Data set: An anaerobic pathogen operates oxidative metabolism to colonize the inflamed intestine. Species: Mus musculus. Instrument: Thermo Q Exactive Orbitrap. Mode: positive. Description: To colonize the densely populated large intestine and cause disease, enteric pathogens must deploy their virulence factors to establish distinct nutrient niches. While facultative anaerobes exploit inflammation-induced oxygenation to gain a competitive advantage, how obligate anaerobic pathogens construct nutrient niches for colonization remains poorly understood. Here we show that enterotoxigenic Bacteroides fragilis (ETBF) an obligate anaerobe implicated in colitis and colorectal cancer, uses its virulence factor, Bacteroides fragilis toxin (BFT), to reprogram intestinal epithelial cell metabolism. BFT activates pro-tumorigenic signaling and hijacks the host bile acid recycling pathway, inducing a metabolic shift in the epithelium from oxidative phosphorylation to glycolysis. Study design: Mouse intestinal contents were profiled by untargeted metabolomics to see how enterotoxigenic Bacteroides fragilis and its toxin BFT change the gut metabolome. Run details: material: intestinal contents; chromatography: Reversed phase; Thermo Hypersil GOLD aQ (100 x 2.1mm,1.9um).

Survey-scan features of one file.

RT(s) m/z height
397 311.682 3.9e6
397 245.186 3.3e6
397 568.309 8.7e5
398 337.187 1.2e6
398 426.734 1.2e6
398 426.483 1.1e6
398 846.384 1.6e6
398 515.319 9.6e5
398 289.139 7.4e6
398 565.155 2.5e6
399 252.087 2.3e6
399 177.055 1.1e6
400 339.155 2.7e6
400 288.192 1.1e6
400 83.061 8.9e5
401 528.081 1.5e6
401 581.341 1.1e6
401 573.795 9.3e5
401 291.174 9.1e5
401 302.207 1.6e6
402 248.114 2.2e6
402 481.179 1.3e6
402 406.207 1.2e6
402 283.108 2.3e6
403 449.748 1.1e6
403 469.190 8.6e5
403 229.098 3.0e6
403 269.090 2.5e6
403 365.174 2.1e6
403 118.086 2.0e6
404 515.191 8.1e6
404 387.156 1.0e6
404 83.061 1.0e6
404 334.192 9.8e5
404 118.086 1.8e6
404 492.203 1.0e6
405 246.102 3.3e6
405 387.260 1.1e6
405 514.185 9.3e5
405 344.707 9.3e5
406 388.254 1.3e6
407 325.139 2.5e6
408 234.149 1.5e6
409 486.292 1.4e6
409 346.197 1.0e6
409 294.210 8.6e5
410 388.221 1.0e6
410 302.114 1.4e6
411 118.086 1.7e6
412 118.086 1.8e6
415 300.181 6.2e6
415 265.143 4.6e6
415 566.767 1.3e6
416 344.870 9.0e5
416 527.049 1.8e6
416 315.166 1.4e6
416 815.426 1.2e6
416 550.215 9.8e5
416 171.138 8.7e5
416 118.086 2.0e6
416 328.223 1.9e6
417 643.820 2.5e6
417 587.137 1.4e6
417 243.686 8.9e5
419 321.148 2.9e6
419 191.085 1.3e6
419 343.130 1.1e6
421 118.086 1.8e6
421 111.117 2.3e6
422 147.044 1.1e6
422 189.149 9.8e5
422 505.277 9.0e5
422 565.155 4.9e6
422 346.197 2.6e6
423 324.155 9.8e5
423 631.366 1.1e6
423 323.190 9.4e5
423 270.165 7.7e6
423 147.044 1.7e6
423 393.286 1.6e6
423 360.213 1.4e6
423 118.086 1.9e6
424 391.147 1.2e6
424 369.166 8.7e6
425 663.380 1.2e6
426 243.134 2.2e6
426 245.186 4.8e6
426 118.086 1.9e6
427 650.841 8.7e5
427 378.130 1.6e6
429 209.154 1.6e6
430 574.940 2.8e6
430 861.907 1.3e6
430 538.286 4.2e6
430 211.133 8.9e5
431 409.724 4.8e6
431 209.154 2.3e6
432 192.066 6.2e6
432 207.138 4.4e6
432 83.061 9.2e5
432 387.201 3.4e6
432 248.114 1.6e6
432 519.244 1.4e6
432 541.225 1.1e6
433 565.155 7.9e6
433 192.066 7.0e6
433 435.258 2.0e6
433 146.060 1.9e6
433 597.145 1.1e6
433 214.047 9.0e5
433 420.223 1.3e6
433 207.065 1.1e6
434 460.745 1.2e6
434 255.065 1.1e6
434 403.255 9.9e5
435 118.086 2.0e6
436 279.170 2.1e6
436 83.061 8.9e5
437 118.086 2.0e6
438 432.280 1.1e6
438 587.137 1.2e6
439 392.218 1.2e6
439 554.311 1.1e6
439 369.877 1.1e6
440 291.163 8.6e5
443 606.276 1.4e6
443 276.158 1.3e6
444 567.134 8.8e5
444 519.116 2.1e6
444 514.160 1.2e6
445 83.061 9.1e5
445 316.121 1.3e6
445 118.086 2.0e6
446 440.821 8.8e5
446 497.134 5.5e6
447 118.086 1.9e6
447 241.107 1.3e6
447 663.311 9.9e5
447 461.108 9.1e6
447 385.160 1.4e6
448 247.144 2.5e6
448 297.144 9.9e5
448 207.065 1.6e6
448 338.171 1.8e6
448 349.150 1.3e6
449 565.155 3.0e6
449 597.145 2.0e6
449 614.171 1.8e6
449 83.061 9.2e5
449 207.065 2.0e6
450 227.128 2.5e6
452 170.118 1.0e6
452 565.770 2.0e6
452 83.061 9.6e5
452 417.235 9.2e5
452 390.139 8.9e5
453 584.161 1.5e6
453 567.134 1.4e6
453 177.055 1.1e6
453 359.229 8.8e5
454 447.128 1.4e6
454 83.061 9.4e5
454 447.092 2.2e6
457 118.086 1.8e6
457 454.234 1.2e6
457 305.161 1.1e6
458 384.223 1.3e6
459 461.243 1.0e6
460 400.771 1.8e6
460 118.086 1.8e6
460 279.170 1.4e6
460 330.239 8.9e5
462 454.234 1.8e6
462 352.704 2.2e6
462 83.061 8.8e5
463 352.453 2.8e6
463 469.602 6.8e6
463 703.899 5.1e6
463 118.086 2.0e6
466 177.055 9.7e5
466 537.124 9.2e5
469 565.155 3.1e6
470 489.256 9.8e5
471 394.197 1.1e6
471 252.087 2.3e6
473 437.265 2.2e6
474 560.298 1.0e6
475 413.174 2.0e6
476 584.255 3.4e6
476 118.086 1.9e6
476 523.255 9.7e5
478 559.309 1.6e6
479 614.172 8.6e5
479 438.751 1.5e6
480 425.207 1.3e6
480 637.307 9.1e5
481 316.223 1.1e6
482 405.169 2.0e6
482 297.145 3.3e6
482 319.126 1.4e6
482 535.145 1.0e6
483 958.557 9.9e5
483 118.086 2.0e6
483 83.061 1.0e6
484 548.324 8.3e6
484 85.085 9.5e5
486 118.086 2.0e6
486 586.320 2.5e6
486 302.207 1.9e6
487 279.170 2.8e6
488 581.313 5.1e6
488 600.292 9.0e5
490 547.611 1.3e6
491 423.198 1.6e6
492 417.118 2.1e6
492 83.061 9.4e5
492 416.732 8.8e5
493 365.171 1.0e6
495 226.144 1.6e6
496 431.097 5.7e6
496 316.692 8.8e5
496 438.239 3.3e6
496 448.124 1.7e6
496 416.250 9.9e5
497 195.065 8.9e5
498 222.076 9.8e5
498 118.086 2.0e6
498 459.779 1.1e6
498 306.855 2.0e6
498 530.306 8.6e5
499 395.181 1.3e6
499 83.061 9.4e5
500 720.396 9.5e5
501 147.044 1.2e6
502 118.086 2.1e6
502 147.044 3.4e6
502 333.123 1.2e6
502 697.816 8.6e5
503 85.085 1.0e6
503 147.044 3.5e6
503 292.202 3.5e6
503 219.623 1.3e6
503 332.218 2.4e6
504 83.061 1.1e6
504 83.061 1.1e6
505 328.187 1.1e6
505 374.245 1.0e6
506 271.060 9.3e5
506 910.442 3.4e6
506 456.477 3.4e6
507 444.751 3.9e6
507 118.086 2.2e6
507 888.494 1.2e6
508 585.330 2.0e6
509 318.181 1.5e6
510 439.186 1.7e6
510 373.245 1.1e6
511 302.207 1.4e6
511 565.155 1.0e6
511 118.086 1.9e6
513 83.061 9.0e5
513 608.316 1.4e6
515 291.098 6.9e6
516 83.061 9.5e5
517 403.255 1.0e6
519 118.086 2.0e6
519 397.179 1.7e6
519 482.772 1.4e6
519 322.184 1.1e6
521 271.060 9.0e5
523 322.721 8.9e5
523 771.213 1.2e6
524 549.265 1.0e6
524 453.234 9.8e5
524 361.216 1.3e6
525 461.108 1.3e6
526 599.856 8.7e6
526 433.113 4.5e6
526 438.239 1.7e6
526 83.061 1.1e6
528 271.060 1.5e6
528 344.254 1.0e6
528 893.177 8.6e5
529 83.061 9.7e5
529 118.086 2.2e6
529 232.097 1.5e6
529 500.925 1.3e6
530 1029.507 8.5e5
532 498.260 1.9e6
533 118.086 2.1e6
533 207.065 1.2e6
534 771.213 2.2e6
534 614.172 2.1e6
534 738.038 1.3e6
537 599.340 1.8e6
538 118.086 2.1e6
539 503.118 9.2e6
539 118.086 2.1e6
540 639.156 1.4e6
540 207.065 1.1e6
542 738.366 1.0e6
542 255.065 3.5e6
544 533.129 2.5e6
545 725.828 1.2e6
545 584.161 1.1e6
545 83.061 1.0e6
545 510.616 8.7e5
545 118.086 2.3e6
545 357.004 1.2e6
546 741.202 1.2e6
546 118.086 2.3e6
546 351.017 1.4e6
547 83.061 9.6e5
547 639.324 2.0e6
547 559.796 1.2e6
547 397.226 2.1e6
547 472.769 1.7e6
547 239.139 3.1e6
548 239.139 3.3e6
548 232.097 2.2e6
550 118.086 2.0e6
551 459.129 1.9e6
551 207.065 1.0e6
552 656.182 1.3e6
552 639.156 1.1e6
552 163.133 1.3e6
552 207.065 1.0e6
553 163.133 1.5e6
553 609.145 1.2e6
554 118.086 1.9e6
554 163.133 1.7e6
555 447.092 4.5e6
555 177.055 8.7e5
556 163.133 1.9e6
556 554.151 1.0e6
556 177.055 1.2e6
558 163.133 2.0e6
558 83.061 1.1e6
558 626.172 1.3e6
559 118.086 2.1e6
559 516.250 1.3e6
560 163.133 2.1e6
560 652.361 9.3e5
561 652.026 8.9e5
562 629.011 1.5e6
562 628.403 9.4e5
563 564.599 2.5e6
563 846.394 9.7e5
564 163.133 2.2e6
566 319.129 1.2e6
566 163.133 2.3e6
566 579.135 9.0e5
568 639.192 1.1e6
569 242.139 1.1e6
570 891.982 2.3e6
570 596.340 1.5e6
570 892.483 1.2e6
570 83.061 1.0e6
570 594.656 6.2e6
570 163.133 2.8e6
570 446.495 2.7e6
570 446.244 2.6e6
570 118.086 2.3e6
571 891.481 2.2e6
571 649.358 1.5e6
571 649.108 1.3e6
572 83.061 1.1e6
572 381.729 9.6e5
572 271.060 9.8e5
573 477.271 3.1e6
576 83.061 9.5e5
576 612.229 8.8e5
577 464.119 3.2e6
577 83.061 9.9e5
577 447.092 1.6e6
579 83.061 1.0e6
579 118.086 2.0e6
579 181.086 1.3e6
580 271.060 1.0e6
581 83.061 1.1e6
582 465.235 9.8e5
583 234.149 1.3e6
583 83.061 1.1e6
583 488.285 8.6e5
584 447.092 1.8e6
585 118.086 2.0e6
585 83.061 1.0e6
586 518.806 1.6e6
590 83.061 1.0e6
592 118.086 2.1e6
592 449.108 8.7e5
594 83.061 9.6e5
596 467.250 1.7e6
597 507.114 3.7e6
597 311.146 1.2e6
597 306.191 8.9e5
597 656.182 8.7e5
597 289.165 1.1e6
598 118.086 2.1e6
598 477.305 4.4e6
